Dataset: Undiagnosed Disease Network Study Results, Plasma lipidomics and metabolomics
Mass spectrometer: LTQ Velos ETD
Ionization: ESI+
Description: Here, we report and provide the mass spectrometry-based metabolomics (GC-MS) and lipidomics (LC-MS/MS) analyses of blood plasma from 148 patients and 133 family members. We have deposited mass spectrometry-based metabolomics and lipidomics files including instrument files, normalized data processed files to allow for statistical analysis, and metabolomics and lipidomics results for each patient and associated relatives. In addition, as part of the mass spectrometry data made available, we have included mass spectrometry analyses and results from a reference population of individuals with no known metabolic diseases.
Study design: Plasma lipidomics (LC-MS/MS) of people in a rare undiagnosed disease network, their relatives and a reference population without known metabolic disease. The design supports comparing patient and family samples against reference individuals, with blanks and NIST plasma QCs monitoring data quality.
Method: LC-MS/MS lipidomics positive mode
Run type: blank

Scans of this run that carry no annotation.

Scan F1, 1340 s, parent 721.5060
721.5161|1.000
636.1998|0.260
703.6788|0.226
663.6528|0.153
702.7612|0.134
637.0535|0.132
661.3478|0.111
623.5445|0.082
694.5862|0.073
465.4382|0.070
704.6254|0.061
439.4799|0.053
634.6520|0.051
341.2222|0.049
639.2208|0.048
662.8250|0.046
247.1076|0.044
449.5435|0.043

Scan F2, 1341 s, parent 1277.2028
1220.0736|1.000
1243.0857|0.677
1217.8496|0.664
1192.7528|0.475
1233.5542|0.416
1193.8165|0.390
1077.7795|0.364
1260.9003|0.336
897.6077|0.314
493.5075|0.294
1210.3079|0.275
1150.2050|0.271
1190.0645|0.263
325.2408|0.214
1216.5455|0.214
1176.8705|0.204
1244.5850|0.204
1229.6099|0.191

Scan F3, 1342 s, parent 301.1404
283.3056|1.000
219.1488|0.338
284.2826|0.302
199.1747|0.243
240.2589|0.238
245.1472|0.232
255.2605|0.192
259.1083|0.188
241.0078|0.152
213.1545|0.134
161.1972|0.130
227.1599|0.121
119.1080|0.120
153.1626|0.114
213.9317|0.111
216.0525|0.110
123.0931|0.101
196.9337|0.100

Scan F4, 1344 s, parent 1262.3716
1178.4130|1.000
1221.0450|0.929
1233.8986|0.915
1128.1859|0.697
1245.4541|0.664
1181.7454|0.661
1093.8837|0.567
1246.2534|0.522
1139.9675|0.470
1096.7527|0.403
430.1137|0.376
996.8085|0.336
1206.6523|0.328
1103.2734|0.324
1203.3867|0.312
499.3051|0.305
1151.2119|0.287
1214.7083|0.281

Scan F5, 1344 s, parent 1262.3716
1244.1866|1.000
1204.5698|0.713
1098.5815|0.443
1245.1144|0.346
1177.8070|0.276
1232.2725|0.275
1226.0065|0.274
1082.8589|0.244
1069.7463|0.242
1119.4614|0.226
1219.1434|0.217
799.6981|0.199
1116.1975|0.187
1177.1265|0.175
449.3358|0.153
1203.2045|0.153
952.5420|0.150
878.5257|0.138

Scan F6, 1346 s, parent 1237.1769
1189.0813|1.000
1101.0468|0.731
1203.1423|0.712
1220.9799|0.442
1115.1577|0.432
1180.3470|0.188
1114.2611|0.167
1205.1195|0.162
1012.9818|0.135
1027.0220|0.131
1153.4828|0.121
1026.0220|0.106
1200.6302|0.100
1192.0143|0.095
1169.1613|0.078
1117.1370|0.078
1230.1395|0.078
1100.1998|0.072

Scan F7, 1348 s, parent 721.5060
636.3551|1.000
703.7310|0.878
702.7379|0.841
663.3358|0.707
661.6005|0.373
637.1505|0.299
660.7332|0.240
623.5897|0.236
595.6507|0.227
694.7781|0.212
675.4242|0.197
409.1457|0.182
465.2159|0.175
581.3745|0.136
379.2355|0.134
634.2044|0.133
686.7664|0.131
603.2010|0.124

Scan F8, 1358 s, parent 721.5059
636.4079|1.000
663.6162|0.773
661.3730|0.758
702.9255|0.741
703.7675|0.696
639.1167|0.279
677.5765|0.239
704.4149|0.237
465.3970|0.219
623.4920|0.202
632.7637|0.194
681.9026|0.188
573.5281|0.187
694.5884|0.186
509.3019|0.176
634.6879|0.172
493.5792|0.169
464.4448|0.163

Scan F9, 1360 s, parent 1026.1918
728.9216|1.000
149.0447|0.648
594.9311|0.576
460.9514|0.387
534.9686|0.372
221.0846|0.313
654.8994|0.274
742.9775|0.269
225.0428|0.252
239.0939|0.233
299.0605|0.220
359.0226|0.194
400.9852|0.179
608.9858|0.166
167.0569|0.138
636.9134|0.131
202.2104|0.118
139.1534|0.116

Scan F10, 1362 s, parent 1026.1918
993.1609|1.000
905.0650|0.376
1009.2197|0.160
1008.0720|0.054
831.2205|0.049
817.0084|0.049
993.8771|0.046
919.3143|0.024
966.5102|0.023

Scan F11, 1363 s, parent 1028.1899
995.0903|1.000
907.2191|0.282
1011.2230|0.117
1010.5363|0.080
906.4540|0.070
819.1262|0.038
920.7458|0.034
943.5649|0.034
997.8875|0.026
942.9218|0.023
832.9310|0.021

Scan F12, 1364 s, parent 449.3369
431.3085|1.000
391.2819|0.800
389.4090|0.548
413.3952|0.424
364.1739|0.415
365.0637|0.355
362.3161|0.216
363.3287|0.210
432.3593|0.205
405.2523|0.195
381.0471|0.177
367.0420|0.176
360.7379|0.166
407.3456|0.158
375.2083|0.145
387.4202|0.141
322.8548|0.140
290.1930|0.127

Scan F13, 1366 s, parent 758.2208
281.0508|1.000
299.0614|0.974
149.0448|0.711
359.0281|0.710
341.0178|0.702
415.0363|0.650
355.0698|0.524
221.0844|0.513
225.0429|0.352
344.9762|0.199
429.0890|0.193
239.0948|0.190
285.0094|0.161
167.0555|0.121
147.0656|0.116
326.9654|0.114
475.0040|0.087
207.0322|0.072

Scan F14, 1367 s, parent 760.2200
149.0449|1.000
281.0510|0.861
299.0618|0.845
221.0845|0.674
359.0285|0.607
417.0346|0.543
301.0590|0.515
341.0180|0.486
355.0696|0.423
225.0433|0.389
283.0487|0.384
343.0160|0.379
361.0271|0.364
415.0376|0.334
357.0678|0.323
282.0518|0.276
300.0620|0.273
416.0368|0.261

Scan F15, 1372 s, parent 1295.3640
1260.5162|1.000
1259.5245|0.981
355.1217|0.853
1022.1474|0.581
429.0360|0.570
504.0577|0.523
1021.2713|0.481
446.2994|0.428
963.2593|0.401
1277.8457|0.368
1241.8528|0.363
1249.7919|0.342
1250.4614|0.324
1201.8097|0.307
1237.3118|0.290
1169.3641|0.266
577.9569|0.237
1042.1030|0.223

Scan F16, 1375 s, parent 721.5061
636.2330|1.000
703.4330|0.686
661.3721|0.575
663.6857|0.361
702.6132|0.326
677.3938|0.287
704.4688|0.275
634.2861|0.256
663.0111|0.233
658.1543|0.187
639.3733|0.175
706.4949|0.160
623.6277|0.155
578.4760|0.151
624.8575|0.144
574.4519|0.140
637.0892|0.133
591.6553|0.131

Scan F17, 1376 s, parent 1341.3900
1256.6119|1.000
1279.0953|0.907
1118.8993|0.887
1265.3158|0.763
1267.4648|0.755
1283.5588|0.744
1224.6827|0.739
1206.8593|0.726
1277.4729|0.720
991.7783|0.635
965.8674|0.464
827.1216|0.463
998.6935|0.456
1201.7299|0.452
689.9302|0.423
1023.1326|0.418
698.5439|0.406
1102.4949|0.393

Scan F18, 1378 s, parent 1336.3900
1252.6919|1.000
503.1489|0.520
1146.9421|0.301
1157.8848|0.281
1099.5559|0.258
1301.7460|0.236
1293.4568|0.236
1309.7252|0.235
930.9272|0.224
1277.5416|0.220
1116.3501|0.191
1255.7224|0.184
852.2286|0.179
1082.5135|0.174
1280.1545|0.171
1320.3595|0.161
1172.5065|0.158
1193.6893|0.131

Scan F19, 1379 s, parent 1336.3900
1318.3712|1.000
1045.9556|0.693
1248.0525|0.662
1261.5597|0.614
1222.3829|0.594
1102.4417|0.589
1219.0138|0.438
1032.1151|0.420
1268.3971|0.391
1015.9805|0.357
1275.1368|0.348
1247.0094|0.329
1196.4962|0.293
1113.1238|0.282
1251.5691|0.277
1294.3094|0.264
1276.8102|0.256
1253.0665|0.188

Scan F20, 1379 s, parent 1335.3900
1249.8735|1.000
1317.8286|0.860
1288.8738|0.819
1293.1759|0.759
1250.4786|0.644
1273.3401|0.630
1116.5940|0.512
1137.9332|0.471
1248.7124|0.470
1145.4636|0.419
1317.1759|0.358
1239.3590|0.354
1277.5106|0.301
1147.0281|0.270
1294.9833|0.263
1294.1847|0.250
1253.7780|0.244
1229.1863|0.243

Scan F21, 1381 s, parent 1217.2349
1200.3781|1.000
1157.6947|0.504
1133.6072|0.481
1160.8269|0.322
1169.1152|0.270
1074.9316|0.263
904.8809|0.261
1135.4501|0.249
578.4354|0.229
1214.8690|0.228
965.6151|0.215
1158.6346|0.204
1089.4415|0.175
963.3736|0.167
1213.1887|0.165
542.3218|0.146
1201.1316|0.123
1140.9756|0.122

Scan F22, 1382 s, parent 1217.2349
1199.6997|1.000
1157.2742|0.522
1173.5017|0.486
1131.9351|0.454
1160.0396|0.287
1149.3834|0.251
1127.1969|0.237
1135.1362|0.196
1131.0076|0.189
998.8214|0.188
1171.2555|0.188
1121.9758|0.188
600.6101|0.184
1180.8490|0.174
1113.3102|0.173
758.5439|0.164
752.4562|0.162
825.5740|0.154

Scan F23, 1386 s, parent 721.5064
703.7574|1.000
661.4847|0.704
636.5222|0.532
663.6903|0.520
639.2753|0.504
702.8741|0.386
637.1241|0.364
662.6547|0.277
704.8038|0.274
623.5639|0.258
607.4238|0.254
685.4230|0.244
635.8786|0.204
640.1177|0.182
465.3231|0.179
694.7474|0.169
464.4527|0.167
686.7048|0.164

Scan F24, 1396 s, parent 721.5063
636.2634|1.000
703.7885|0.987
702.8530|0.604
663.6011|0.555
704.7330|0.480
661.3443|0.443
639.2114|0.258
685.6171|0.257
623.6378|0.253
549.3721|0.236
637.0151|0.204
662.9427|0.172
640.1300|0.167
675.6229|0.167
258.1380|0.153
561.3785|0.153
692.7039|0.153
591.6308|0.150

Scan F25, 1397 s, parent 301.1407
283.1270|1.000
284.2011|0.429
241.1201|0.365
240.2603|0.258
255.2773|0.212
227.1127|0.188
214.2036|0.139
123.9917|0.137
113.0804|0.137
171.0512|0.124
193.0276|0.122
185.1093|0.121
245.2072|0.120
265.2310|0.120
216.0494|0.117
259.2136|0.111
118.9505|0.109
114.0909|0.109

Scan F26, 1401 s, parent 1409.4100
1365.3782|1.000
1379.0778|0.758
1392.0648|0.621
1339.6710|0.445
1265.7742|0.439
1348.4113|0.417
1067.5333|0.408
1261.3879|0.383
1175.6848|0.360
1370.8865|0.352
1323.6614|0.284
621.4407|0.269
1270.4371|0.216
1321.5745|0.207
1320.3514|0.167
1347.1549|0.154
1349.5596|0.145
1306.4608|0.110

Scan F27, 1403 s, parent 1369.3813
1335.2786|1.000
1333.6765|0.234
1325.7217|0.145
1252.3203|0.144
1114.1680|0.122
1240.5286|0.120
502.8821|0.115
415.1086|0.112
1255.0128|0.110
300.7191|0.109
325.0470|0.108
445.0308|0.093
504.2734|0.092
371.1777|0.084
853.8604|0.083
341.9493|0.081
1320.8257|0.078
1244.3622|0.073

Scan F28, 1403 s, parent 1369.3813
1334.3373|1.000
430.0124|0.342
429.0450|0.337
1333.6573|0.313
1331.2766|0.276
1283.8722|0.237
355.0713|0.233
1351.8965|0.217
1287.9181|0.201
1318.2522|0.176
356.1099|0.159
503.1655|0.137
359.1066|0.134
1205.3242|0.129
1284.4724|0.126
1306.5856|0.123
857.9976|0.123
1082.9856|0.118

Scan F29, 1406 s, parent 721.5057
703.7501|1.000
636.3293|0.666
702.8559|0.501
663.6098|0.372
661.5884|0.357
637.1757|0.213
623.6152|0.185
639.6231|0.159
677.4789|0.130
433.4167|0.126
633.6305|0.116
578.2725|0.114
704.8928|0.108
581.2948|0.107
493.3929|0.106
465.4157|0.096
574.6004|0.093
523.4855|0.091

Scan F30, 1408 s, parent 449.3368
431.4843|1.000
391.3327|0.671
389.2883|0.524
364.0132|0.405
432.8175|0.312
362.4454|0.261
413.4293|0.241
422.3713|0.201
403.4861|0.198
428.6825|0.192
407.4857|0.163
309.1894|0.154
367.0335|0.136
285.0461|0.129
314.1098|0.109
339.2254|0.109
412.2736|0.108
365.2556|0.108

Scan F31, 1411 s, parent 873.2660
854.7968|1.000
812.7986|0.800
855.7184|0.673
788.1085|0.367
814.8587|0.361
856.5668|0.339
777.3313|0.191
815.7243|0.190
805.7566|0.189
787.0651|0.188
830.8206|0.176
769.0324|0.169
838.7618|0.168
758.7133|0.164
837.7977|0.163
309.3253|0.160
813.8245|0.149
791.5519|0.144

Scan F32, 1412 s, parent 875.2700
856.7454|1.000
789.7555|0.659
857.6787|0.658
790.5613|0.614
815.7121|0.501
816.7142|0.462
575.5079|0.305
806.4355|0.300
817.5844|0.294
844.5773|0.286
839.4670|0.276
793.4279|0.273
807.8080|0.236
835.6537|0.208
828.8817|0.203
845.8226|0.196
814.7694|0.196
732.7025|0.194

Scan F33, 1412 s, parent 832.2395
355.0700|1.000
221.0846|0.438
281.0512|0.388
299.0617|0.379
149.0450|0.310
415.0367|0.237
285.0098|0.224
359.0284|0.223
341.0181|0.215
225.0431|0.186
239.0952|0.172
400.9850|0.111
344.9764|0.092
266.9993|0.064
429.0892|0.062
167.0556|0.059
418.9957|0.048
147.0657|0.048

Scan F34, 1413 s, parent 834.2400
355.0699|1.000
357.0680|0.701
221.0845|0.607
149.0449|0.539
281.0510|0.504
299.0616|0.490
356.0707|0.482
285.0096|0.303
225.0430|0.291
239.0950|0.254
359.0283|0.225
341.0177|0.222
417.0348|0.207
301.0589|0.192
415.0365|0.189
282.0514|0.182
283.0482|0.177
300.0623|0.174

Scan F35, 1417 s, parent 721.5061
703.6071|1.000
636.2452|0.480
661.4144|0.385
663.4686|0.367
702.6769|0.365
637.0406|0.257
704.5143|0.240
639.4798|0.156
623.5453|0.131
537.5715|0.127
676.6751|0.116
685.6638|0.115
664.6866|0.109
397.2719|0.108
563.2473|0.098
677.6904|0.091
253.3194|0.089
237.1021|0.086

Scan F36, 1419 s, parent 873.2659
854.9559|1.000
813.7273|0.894
856.7051|0.677
855.8878|0.672
787.6974|0.609
805.6650|0.595
826.8920|0.588
788.5031|0.502
812.8138|0.434
815.0544|0.399
790.9340|0.367
757.1824|0.330
799.8632|0.296
829.3200|0.293
797.6116|0.278
731.8420|0.261
804.8809|0.245
691.6425|0.233

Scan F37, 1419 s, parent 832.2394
355.0697|1.000
299.0614|0.442
281.0509|0.417
221.0844|0.413
149.0448|0.314
415.0364|0.253
341.0177|0.230
285.0092|0.212
359.0283|0.200
239.0949|0.195
225.0427|0.188
400.9848|0.124
344.9758|0.082
266.9991|0.072
167.0554|0.063
429.0897|0.058
147.0655|0.050
418.9950|0.049

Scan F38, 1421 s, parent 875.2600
839.8149|1.000
857.1174|0.817
859.0324|0.586
817.5377|0.585
763.6693|0.565
815.2893|0.540
790.2563|0.514
846.0535|0.417
824.5604|0.402
767.8216|0.358
549.7377|0.307
791.1550|0.301
663.5232|0.279
792.2660|0.268
743.6501|0.267
806.7874|0.224
834.6898|0.220
816.7195|0.218

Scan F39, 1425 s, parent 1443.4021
1408.9579|1.000
430.1096|0.315
1409.5934|0.306
1113.3583|0.264
355.0560|0.203
340.9602|0.174
1385.1998|0.148
429.0947|0.135
578.0842|0.126
356.8869|0.118
1392.1821|0.091
1269.0104|0.086
1352.4832|0.086
503.1192|0.081
1311.9583|0.080
843.8281|0.066
481.5253|0.066
1037.5927|0.060

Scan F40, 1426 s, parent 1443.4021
1408.2812|1.000
429.0607|0.494
355.1248|0.270
1407.2986|0.236
430.0645|0.209
1290.8900|0.172
503.4053|0.164
1260.3359|0.144
1425.9146|0.143
1425.0624|0.120
963.0016|0.104
356.0674|0.101
1380.6440|0.097
1149.2228|0.096
1367.1465|0.095
1383.3932|0.092
1358.7988|0.088
340.8485|0.085

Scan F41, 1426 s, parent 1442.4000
1407.0841|1.000
355.1345|0.512
429.1208|0.353
1357.7188|0.341
1406.0769|0.203
503.1999|0.170
1383.7366|0.164
981.6119|0.147
1381.8262|0.140
1382.5477|0.131
1384.8644|0.130
1413.6326|0.109
1432.5763|0.102
325.0167|0.102
1116.2650|0.101
1356.8057|0.097
1411.6451|0.095
1423.9152|0.091

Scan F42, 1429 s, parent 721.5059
703.6379|1.000
661.6484|0.682
663.5812|0.680
636.4070|0.613
702.6066|0.577
704.5881|0.396
637.3218|0.325
623.5931|0.312
639.4033|0.207
675.5162|0.203
694.6166|0.198
607.5455|0.178
605.7376|0.160
693.7010|0.157
373.2939|0.155
677.6729|0.134
483.3589|0.128
591.0580|0.124

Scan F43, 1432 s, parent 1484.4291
1266.8865|1.000
1430.6696|0.760
1196.2284|0.754
1449.4229|0.692
1439.8254|0.564
1271.7999|0.509
1450.0620|0.456
1341.8086|0.366
1315.8081|0.338
1448.4957|0.196
1423.9724|0.169
1399.3120|0.162
889.5708|0.140
1394.2649|0.123

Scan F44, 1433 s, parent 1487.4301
1445.2897|1.000
1427.3307|0.677
1450.3588|0.472
1447.8342|0.372
1344.1825|0.354
1469.2028|0.335
1402.1874|0.221
1157.4364|0.211
1458.3087|0.207
1430.1755|0.200
1452.0555|0.197
1258.2808|0.180
1428.1268|0.160
1317.4017|0.141
1190.8555|0.134
1459.5299|0.118
679.4506|0.108
1470.2805|0.092

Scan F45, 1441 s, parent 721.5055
636.4559|1.000
703.6940|0.980
702.7462|0.759
663.6576|0.543
661.6908|0.517
623.6475|0.449
637.2298|0.275
639.6639|0.254
704.5894|0.243
633.4426|0.227
677.4744|0.226
676.1638|0.199
451.4608|0.192
547.2179|0.187
662.9394|0.170
565.1749|0.161
605.2444|0.159
653.2310|0.158

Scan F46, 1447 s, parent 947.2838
928.7734|1.000
865.7338|0.642
938.3784|0.471
929.7264|0.424
889.0522|0.394
886.8278|0.350
646.7322|0.333
662.7004|0.284
782.5154|0.276
887.8126|0.257
243.1129|0.226
860.7908|0.217
829.5855|0.193
686.5505|0.188
854.0598|0.181
861.5370|0.173
582.4664|0.172
911.8959|0.169

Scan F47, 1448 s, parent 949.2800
931.5605|1.000
889.7030|0.771
594.7734|0.419
864.4377|0.411
914.8939|0.309
866.6420|0.295
888.6337|0.269
912.9507|0.255
806.8890|0.248
862.5565|0.243
677.4023|0.216
848.0456|0.214
767.9662|0.199
833.6426|0.185
633.4136|0.170
849.8151|0.162
887.9307|0.160
843.8817|0.147

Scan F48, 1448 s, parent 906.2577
355.0699|1.000
341.0179|0.717
359.0283|0.701
221.0845|0.653
149.0449|0.458
281.0510|0.425
225.0429|0.417
299.0616|0.413
429.0890|0.318
285.0096|0.310
239.0951|0.272
415.0367|0.192
400.9849|0.182
266.9994|0.097
344.9763|0.083
167.0555|0.079
207.0325|0.078
147.0656|0.073

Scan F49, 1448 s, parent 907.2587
355.0697|1.000
221.0843|0.896
149.0448|0.780
359.0279|0.675
341.0177|0.651
357.0675|0.511
225.0428|0.505
299.0613|0.493
281.0513|0.437
361.0262|0.426
356.0706|0.417
285.0094|0.362
239.0949|0.328
342.0187|0.295
343.0157|0.266
360.0288|0.261
429.0892|0.205
431.0866|0.199

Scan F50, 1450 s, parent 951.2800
933.6371|1.000
893.0669|0.843
932.6917|0.843
866.2268|0.829
912.6138|0.634
866.8646|0.552
869.4576|0.531
807.5638|0.465
742.8947|0.454
893.9776|0.452
934.3800|0.416
505.2739|0.412
864.9887|0.406
863.9017|0.394
721.4559|0.392
498.0528|0.360
612.6795|0.305
891.0916|0.297

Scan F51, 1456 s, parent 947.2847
928.7899|1.000
862.5263|0.659
929.6356|0.562
887.7706|0.536
861.6099|0.489
889.1619|0.443
886.7885|0.341
930.6106|0.338
865.6129|0.333
806.7557|0.165
801.9089|0.162
754.3287|0.146
902.6394|0.135
884.7491|0.135
859.9316|0.133
911.9005|0.121
903.8332|0.120
584.4653|0.105

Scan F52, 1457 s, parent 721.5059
703.6594|1.000
702.7187|0.753
661.3973|0.471
636.4273|0.350
663.6641|0.321
704.6594|0.293
637.2348|0.290
662.9185|0.201
397.3452|0.137
623.6171|0.131
639.3317|0.124
605.4669|0.116
633.3796|0.108
464.4841|0.108
685.5649|0.102
675.6838|0.097
537.4741|0.087
594.4037|0.086

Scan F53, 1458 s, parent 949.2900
931.7530|1.000
864.2374|0.462
889.9990|0.405
891.8458|0.385
891.0575|0.342
889.1653|0.338
806.5798|0.332
931.0320|0.299
912.9429|0.275
866.8583|0.239
913.8348|0.230
810.0152|0.206
830.5366|0.197
804.3241|0.181
805.6058|0.178
777.4709|0.153
932.6613|0.153
905.1568|0.147

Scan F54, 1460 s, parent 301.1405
283.1062|1.000
245.1686|0.929
259.2102|0.758
255.2231|0.754
284.2332|0.600
227.2472|0.575
241.2081|0.426
201.1054|0.418
139.1504|0.311
273.2918|0.296
176.0274|0.225
170.9772|0.196
265.2363|0.183
158.1655|0.171
175.0739|0.168
267.8439|0.133
205.0672|0.128
203.1552|0.115

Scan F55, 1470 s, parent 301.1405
283.2287|1.000
241.1565|0.748
245.1760|0.366
243.1844|0.233
219.1371|0.223
181.1003|0.216
137.0014|0.169
190.2038|0.160
144.1497|0.156
208.1738|0.137
197.2068|0.129
160.0188|0.122
227.1092|0.116
161.0838|0.105
171.0662|0.090
148.1224|0.085
169.0904|0.083
164.1884|0.065

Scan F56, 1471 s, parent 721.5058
663.5748|1.000
703.5645|0.902
397.2927|0.848
661.5088|0.724
636.4710|0.704
702.5962|0.516
623.5421|0.387
595.4465|0.291
594.3499|0.257
676.9929|0.248
678.2149|0.186
635.7766|0.183
626.1985|0.179
639.2640|0.177
437.2477|0.159
574.0652|0.153
684.6151|0.152
675.7709|0.150

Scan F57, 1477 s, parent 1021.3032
920.0308|1.000
1003.9180|0.842
936.3652|0.818
978.6436|0.787
923.1852|0.618
933.8754|0.616
939.6245|0.558
1002.8524|0.469
960.0922|0.460
668.5579|0.421
692.6326|0.420
981.0720|0.414
590.5441|0.401
984.6362|0.401
965.6992|0.393
889.7167|0.389
915.7028|0.385
952.3970|0.374

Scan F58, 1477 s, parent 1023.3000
938.5449|1.000
1006.1093|0.956
987.8216|0.952
962.9981|0.495
965.2969|0.476
1005.0682|0.456
932.7761|0.448
986.7661|0.433
851.4281|0.417
982.0668|0.410
857.7544|0.392
742.7968|0.275
919.2549|0.237
966.1929|0.215
941.3539|0.180
659.3882|0.174
979.6475|0.140
1014.6191|0.114

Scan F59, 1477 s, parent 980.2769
281.0510|1.000
221.0844|0.983
355.0698|0.970
299.0615|0.913
341.0178|0.873
359.0282|0.862
149.0448|0.824
225.0429|0.646
415.0365|0.517
239.0950|0.391
285.0097|0.359
429.0890|0.262
344.9761|0.208
400.9840|0.183
167.0556|0.156
147.0656|0.136
207.0322|0.109
266.9996|0.104

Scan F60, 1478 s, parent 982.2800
149.0447|1.000
221.0844|0.921
299.0612|0.781
281.0509|0.749
359.0285|0.707
355.0692|0.656
341.0186|0.634
225.0428|0.602
239.0950|0.358
285.0083|0.345
415.0351|0.308
361.0249|0.293
356.0683|0.288
342.0175|0.274
282.0516|0.261
357.0666|0.244
417.0347|0.228
360.0276|0.225
